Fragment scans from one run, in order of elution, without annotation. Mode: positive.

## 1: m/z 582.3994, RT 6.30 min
136.076 7
141.053 5
169.049 22
190.121 6
202.123 14
203.107 11
204.138 27
220.133 8
230.117 82
231.121 12
232.133 100
233.135 13
248.128 25
258.111 16
260.128 13
266.139 6
276.123 83
277.126 14
278.138 13
294.134 28
295.139 4
302.102 9
304.117 36
305.122 6
322.129 56
323.132 12
332.186 5
378.191 8

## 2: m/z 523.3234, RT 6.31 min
465.246 12
521.309 100
523.323 47

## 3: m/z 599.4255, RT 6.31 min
123.041 14
137.056 11
179.034 17
181.084 14
197.079 9
204.138 10
209.078 13
230.118 55
232.134 38
248.128 10
258.113 11
276.123 51
277.131 15
294.132 21
295.150 9
302.102 48
304.118 26
322.128 42
329.152 9
378.190 10
428.239 15
472.233 13
490.238 9
502.318 11
528.293 13
546.305 100
547.309 17
548.321 24

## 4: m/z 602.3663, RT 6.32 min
123.042 1
123.080 1
151.074 1
181.084 1
197.079 1
209.078 1
230.119 1
237.092 1
251.107 1
253.104 1
255.118 1
276.123 1
279.101 1
307.098 1
313.162 1
329.158 1
353.175 2
428.239 1
472.231 2
474.245 1
490.239 1
502.315 1
528.296 1
546.304 12
547.307 4
548.317 3
549.318 1
602.366 100

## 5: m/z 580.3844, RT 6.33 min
123.042 10
137.058 5
179.032 16
202.122 6
204.135 5
206.079 7
209.077 7
228.103 7
230.116 100
231.120 20
232.134 11
246.111 7
249.110 7
258.114 5
260.094 8
274.107 16
276.122 49
277.128 9
292.115 5
295.153 6
302.103 19
304.115 7
320.112 14
322.126 8
323.145 6
332.185 10
376.174 11
377.180 5

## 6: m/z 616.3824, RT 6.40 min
123.040 3
123.079 2
181.081 2
193.082 1
195.100 1
197.080 2
211.093 1
223.091 2
244.133 2
246.149 2
255.119 2
267.107 1
290.137 2
291.144 2
295.098 2
308.148 1
313.161 2
329.157 2
336.145 3
341.157 1
369.166 2
486.245 1
506.272 2
560.320 8
561.320 4
562.335 9
563.340 4
616.382 100

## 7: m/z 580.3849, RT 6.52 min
200.107 3
202.122 5
228.101 5
246.112 5
260.164 2
274.108 5
276.197 3
288.159 2
302.174 22
303.178 4
304.191 5
306.171 2
330.170 13
331.174 3
348.181 11
349.184 2
362.233 15
363.236 3
376.247 8
404.243 26
405.248 8
422.253 4
478.316 21
479.320 7
506.311 4
524.321 8
525.328 3
580.384 100

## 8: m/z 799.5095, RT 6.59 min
123.041 3
137.057 2
151.072 3
181.084 3
184.073 3
195.100 2
197.077 1
209.079 2
219.122 3
237.109 2
255.120 2
266.148 2
279.156 12
280.159 2
295.154 1
325.163 1
347.209 2
351.174 1
360.215 3
385.182 2
407.241 30
408.244 6
411.198 1
488.299 22
489.300 9
663.410 14
664.412 7
799.508 100

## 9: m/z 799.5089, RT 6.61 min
91.038 2
123.042 4
151.073 3
181.085 2
184.075 3
195.099 2
209.078 2
219.123 4
237.110 3
255.120 2
279.155 4
407.240 50
408.245 12
488.298 38
489.303 10
663.406 11
664.412 4
799.508 100

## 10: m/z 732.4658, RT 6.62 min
602.330 1
676.404 4
677.406 2
730.451 8
732.466 100

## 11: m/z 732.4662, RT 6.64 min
602.331 1
674.390 1
676.403 5
677.406 2
730.451 10
732.466 100

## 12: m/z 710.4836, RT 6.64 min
256.132 16
258.148 12
274.143 11
284.128 78
285.130 15
286.143 45
302.138 72
303.142 15
304.154 19
312.122 23
314.139 20
330.134 100
331.137 18
332.148 21
348.144 71
349.147 11
358.129 26
358.202 19
366.155 11
374.124 19
376.140 100
377.143 21
386.196 48
387.200 13
394.150 25
404.206 30
450.212 18
460.268 11

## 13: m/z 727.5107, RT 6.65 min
123.041 16
284.127 46
286.144 28
302.140 54
304.159 15
312.122 16
314.138 15
330.134 66
331.135 15
332.149 15
348.144 52
349.150 14
358.131 23
358.202 23
366.156 14
374.124 31
376.139 95
377.144 23
386.198 53
394.149 33
404.204 27
430.186 18
450.211 24
506.275 30
600.314 14
674.388 100
675.389 27
676.403 95

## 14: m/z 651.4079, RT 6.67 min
223.096 2
279.156 3
521.271 1
593.331 3
595.345 6
596.346 2
649.394 32
651.408 100

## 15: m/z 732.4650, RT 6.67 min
674.388 6
676.402 5
730.450 92
732.465 100

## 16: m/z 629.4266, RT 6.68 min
123.040 9
125.021 7
137.057 7
161.059 14
175.074 14
193.085 9
195.099 7
203.070 47
204.073 7
209.078 6
221.081 35
223.093 7
231.064 8
249.076 21
249.148 20
255.120 8
263.126 8
277.143 100
278.148 14
293.065 8
295.154 9
305.140 32
323.149 11
329.157 9
341.156 6
351.217 19
379.212 29
425.291 6

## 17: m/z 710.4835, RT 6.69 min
123.041 41
123.079 26
137.057 43
181.082 30
195.099 28
209.077 27
223.096 24
237.109 33
251.126 28
253.103 28
255.118 29
256.134 46
267.118 32
284.128 80
302.137 45
329.158 26
330.134 62
330.206 24
351.178 27
358.202 100
367.173 24
374.122 28
376.137 57
386.199 51
387.199 30
432.273 33
460.267 46
461.268 23

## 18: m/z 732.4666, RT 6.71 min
123.041 16
137.056 13
181.084 10
195.099 8
197.078 10
209.078 8
237.108 11
239.088 5
253.104 5
255.120 13
267.122 6
269.139 5
279.122 8
295.152 6
311.145 6
313.163 6
329.155 10
341.157 4
351.179 5
369.190 8
383.204 5
385.181 5
387.202 6
477.317 20
478.326 5
729.550 4
730.448 21
732.467 100

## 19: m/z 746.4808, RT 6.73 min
688.403 5
690.419 5
744.466 78
746.481 100

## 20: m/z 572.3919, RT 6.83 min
121.062 30
123.040 74
137.056 52
139.072 28
179.066 24
179.107 22
181.081 49
193.084 28
195.100 21
197.080 56
209.075 25
211.096 26
223.095 28
237.107 39
239.125 27
248.127 37
253.104 33
255.119 41
266.137 26
267.122 33
295.150 36
311.144 22
313.163 36
325.163 26
329.158 55
400.250 35
512.368 27
572.393 100

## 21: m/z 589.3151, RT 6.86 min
294.053 6
309.076 44
310.079 9
327.086 100
328.089 20
589.316 10

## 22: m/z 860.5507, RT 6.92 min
123.041 1
197.078 1
255.122 1
804.485 3
805.495 1
858.535 8
860.550 100

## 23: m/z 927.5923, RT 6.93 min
123.042 7
137.056 9
181.081 4
195.099 5
197.076 5
219.124 4
237.108 5
253.102 4
266.148 6
267.125 3
279.156 10
329.155 3
360.214 5
381.179 3
387.199 3
407.239 15
408.237 4
443.217 5
501.226 6
511.255 3
616.385 10
617.384 3
663.413 8
664.418 3
705.430 4
706.435 5
925.616 3
927.595 100

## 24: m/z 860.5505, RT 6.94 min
804.487 3
805.490 1
858.535 10
860.550 100

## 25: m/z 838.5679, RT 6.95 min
328.153 9
338.139 20
340.153 8
356.150 31
357.152 9
374.159 17
384.147 48
385.148 12
402.154 100
403.158 25
412.215 12
420.165 35
421.168 9
430.150 22
430.224 9
440.206 18
448.161 48
449.165 13
458.218 45
459.218 14
476.228 13
504.223 29
505.225 9
514.281 32
515.284 8
532.293 12
588.356 8
634.360 10

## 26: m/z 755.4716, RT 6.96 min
123.041 9
137.057 4
181.083 4
184.074 17
197.076 4
209.078 5
223.094 3
255.121 4
257.082 3
267.120 3
273.077 4
275.091 3
295.153 3
301.070 5
319.082 9
329.144 3
331.153 3
347.077 4
357.136 4
365.090 3
375.147 4
377.155 3
385.180 3
397.186 3
431.207 5
699.409 5
753.453 8
755.472 100

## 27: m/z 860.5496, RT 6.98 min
804.485 3
858.534 53
860.549 100

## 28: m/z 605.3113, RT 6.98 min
123.041 6
271.060 4
276.160 5
322.165 16
325.071 44
326.074 6
329.161 5
343.081 100
344.084 22
434.291 7
605.314 12

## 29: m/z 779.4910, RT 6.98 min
123.042 2
721.415 1
723.431 5
724.427 2
777.476 26
779.492 100

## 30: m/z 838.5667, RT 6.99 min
137.056 20
209.077 24
237.110 24
255.121 20
310.146 30
338.140 100
339.139 27
340.150 24
356.148 35
374.162 25
379.171 21
384.145 47
402.155 61
412.209 40
413.215 25
420.171 25
430.223 24
440.206 32
441.212 24
448.159 50
458.218 87
458.290 20
459.219 20
486.284 49
487.281 25
514.280 52
588.351 32
838.569 20

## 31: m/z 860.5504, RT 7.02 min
121.063 1
123.041 3
137.058 3
139.074 1
181.084 2
183.062 1
195.097 1
197.080 1
209.076 2
237.110 2
251.126 2
253.106 1
255.119 1
267.120 2
365.194 1
415.178 5
443.221 2
471.236 5
472.237 2
527.297 5
528.309 1
563.230 1
619.288 1
731.419 1
804.484 3
805.489 1
858.536 9
860.551 100

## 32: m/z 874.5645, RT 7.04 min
872.551 72
874.565 100

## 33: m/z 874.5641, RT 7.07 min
872.550 82
874.564 100

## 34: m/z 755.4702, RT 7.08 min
123.041 3
137.057 1
181.084 1
184.073 5
197.078 1
209.079 2
221.115 1
223.093 1
229.087 1
237.109 1
251.123 1
253.103 1
255.121 2
257.080 1
267.121 1
269.133 1
303.161 1
369.185 1
385.178 1
395.169 1
397.184 1
405.232 1
413.188 1
433.221 2
699.409 4
700.410 2
753.457 2
755.470 100

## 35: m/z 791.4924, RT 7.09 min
735.429 4
736.433 1
791.492 100

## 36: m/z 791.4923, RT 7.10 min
661.354 1
735.430 5
736.429 2
791.492 100

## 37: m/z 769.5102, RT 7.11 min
181.049 14
259.096 11
269.081 21
287.091 31
289.106 14
305.103 21
315.087 62
317.101 13
333.096 100
334.098 22
343.154 17
351.108 59
352.112 12
361.091 23
361.163 13
371.149 36
379.103 64
380.105 16
389.160 71
390.161 14
407.170 15
417.228 10
435.165 28
445.222 62
446.224 13
463.233 21
519.296 16
767.469 14

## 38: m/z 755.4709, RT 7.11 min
123.042 6
137.057 4
179.067 2
181.081 2
184.073 10
195.098 2
197.080 2
209.078 3
223.097 2
237.109 3
239.089 1
253.104 2
255.119 2
267.124 2
293.137 2
295.154 2
329.160 2
351.177 2
385.186 2
395.201 1
399.201 2
411.192 1
441.207 2
625.339 1
699.411 3
700.418 2
753.452 5
755.471 100

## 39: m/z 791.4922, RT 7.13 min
123.041 1
407.241 1
661.351 1
679.371 1
735.433 5
736.432 2
788.524 1
791.493 100

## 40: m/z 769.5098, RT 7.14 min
123.039 8
209.078 8
241.086 25
269.080 100
270.084 19
287.092 31
305.101 10
315.087 20
315.160 25
325.143 8
333.098 21
343.154 59
344.158 14
361.166 16
371.149 40
372.156 10
379.106 15
389.159 25
389.233 17
417.227 77
418.233 18
445.223 43
446.225 12
491.301 32
492.302 11
519.295 39
520.299 11
767.472 15

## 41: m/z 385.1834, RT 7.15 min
95.045 10
121.063 25
123.041 75
123.080 24
123.114 9
137.057 28
137.097 10
163.072 12
164.080 9
179.069 22
181.085 16
183.061 61
193.085 16
195.096 23
197.078 20
197.109 8
209.079 9
211.085 8
223.097 10
225.071 15
237.110 16
253.104 13
255.120 100
295.143 9
383.166 9
383.202 14
383.256 9
385.187 17

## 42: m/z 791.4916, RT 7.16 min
661.357 1
679.368 1
735.431 5
736.432 2
791.492 100

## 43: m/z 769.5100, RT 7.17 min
123.041 6
213.090 6
227.069 8
241.086 24
259.095 6
269.080 100
270.084 18
287.091 20
287.165 6
315.086 12
315.158 20
333.095 8
343.153 57
344.158 13
361.163 14
371.147 27
372.153 7
389.160 11
389.229 13
417.226 59
418.230 14
445.222 31
446.227 9
491.301 25
492.303 7
519.296 24
520.299 6
767.474 8

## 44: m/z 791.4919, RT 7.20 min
123.041 10
123.079 3
137.057 2
181.083 4
183.062 2
193.085 3
195.098 4
197.079 5
209.080 4
211.094 2
237.108 5
253.107 4
255.120 7
269.136 3
271.112 3
295.150 4
311.148 4
329.155 3
385.180 3
387.201 3
403.198 4
413.174 3
443.226 4
455.231 4
459.213 3
519.369 4
735.431 6
791.492 100

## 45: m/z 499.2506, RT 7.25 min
109.066 18
121.063 25
122.096 38
123.041 100
123.081 40
137.057 33
179.104 22
181.082 37
183.066 25
193.081 32
195.099 43
197.078 24
209.079 30
223.094 28
235.128 34
237.108 63
251.087 24
251.125 41
253.105 46
253.143 19
255.120 52
260.124 24
265.139 18
283.118 32
293.139 19
295.148 39
369.185 22
499.243 22

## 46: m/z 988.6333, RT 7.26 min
932.572 1
933.571 1
986.617 10
988.633 100

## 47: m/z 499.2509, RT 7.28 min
121.061 29
122.097 38
123.042 100
124.048 26
137.056 47
177.089 30
179.067 40
181.082 91
183.061 35
193.081 39
195.100 34
197.078 42
209.078 45
221.114 27
223.094 45
235.128 41
237.111 68
251.125 42
253.103 45
255.120 61
267.119 41
295.148 33
309.165 28
313.162 25
325.157 22
367.172 23
369.190 32
497.272 28

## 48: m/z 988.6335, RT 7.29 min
932.571 2
986.615 24
988.634 100

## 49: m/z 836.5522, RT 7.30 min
123.041 3
137.057 2
181.083 3
183.061 2
237.108 3
255.120 2
295.149 2
394.200 3
410.197 2
438.191 3
459.218 2
468.268 3
484.269 6
486.281 5
512.266 4
558.343 5
586.337 8
587.338 2
632.345 3
632.417 4
660.408 3
688.405 19
689.411 6
734.485 7
735.489 4
762.479 4
834.531 2
836.552 100

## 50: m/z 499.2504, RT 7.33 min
121.061 29
122.095 64
123.041 100
137.056 28
163.073 22
179.067 28
179.105 25
181.083 73
183.063 20
193.082 29
195.097 47
197.079 48
209.077 26
221.113 20
223.097 27
235.131 23
237.109 54
251.128 29
253.105 23
253.140 32
255.121 42
267.124 21
295.151 31
307.146 17
309.169 32
311.148 21
325.162 20
499.255 16

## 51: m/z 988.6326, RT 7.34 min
123.041 2
123.078 1
164.080 1
179.108 1
181.084 2
197.076 1
210.081 1
211.090 1
221.114 1
223.094 2
237.109 1
237.145 1
253.103 2
253.141 1
267.119 2
279.158 1
311.149 1
325.175 1
329.154 1
337.126 1
457.226 1
513.260 1
555.271 1
599.305 1
932.581 2
933.579 1
986.616 10
988.633 100

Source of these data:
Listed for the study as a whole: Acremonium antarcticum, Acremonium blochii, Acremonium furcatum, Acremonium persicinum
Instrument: impact HD
Preparation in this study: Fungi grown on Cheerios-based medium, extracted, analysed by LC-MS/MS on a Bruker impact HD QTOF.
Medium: Cheerios-based medium
Method: LC-MS/MS, Bruker impact HD
Title: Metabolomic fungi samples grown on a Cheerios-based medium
